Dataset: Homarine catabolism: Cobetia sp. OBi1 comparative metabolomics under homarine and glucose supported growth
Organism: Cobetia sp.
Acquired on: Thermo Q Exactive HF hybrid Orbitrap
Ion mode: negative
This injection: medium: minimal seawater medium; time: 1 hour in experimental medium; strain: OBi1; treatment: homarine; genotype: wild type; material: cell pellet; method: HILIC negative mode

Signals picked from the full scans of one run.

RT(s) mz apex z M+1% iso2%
907 199.062 3.6e4 - - -
907 117.045 3.5e4 - - -
907 169.051 3.2e4 - - -
907 158.072 3.1e4 - - -
907 274.897 3.1e4 - - -
907 174.078 3.0e4 - - -
907 239.140 2.9e4 - - -
907 63.961 2.9e4 - - -
907 154.061 2.8e4 - - -
908 80.011 1.1e5 - - -
908 61.009 4.4e4 - - -
909 93.019 3.2e4 - - -
912 164.082 4.9e4 - - -
912 204.089 3.2e4 - - -
912 151.062 3.0e4 - - -
912 147.030 2.9e4 - - -
913 102.019 3.2e4 - - -
914 122.035 2.7e5 - - -
914 212.131 5.1e4 - - -
914 183.067 4.4e4 - - -
914 160.062 3.8e4 - - -
914 203.093 3.5e4 - - -
914 156.056 3.3e4 - - -
915 61.001 2.7e5 - - -
916 61.027 5.2e4 - - -
917 98.966 1.8e5 - - -
917 136.891 1.5e5 - - -
917 236.912 3.0e4 - - -
921 138.940 2.9e4 - - -
923 96.976 2.8e5 - - -
924 230.151 2.3e5 - - -
927 212.877 5.4e4 - - -
928 579.027 1.8e5 1 15 -
928 93.018 3.3e4 - - -
928 152.034 3.2e4 - - -
929 122.035 1.9e5 - - -
929 76.987 1.0e5 - - -
929 160.062 4.0e4 - - -
929 289.010 3.5e4 - - -
929 174.067 3.4e4 - - -
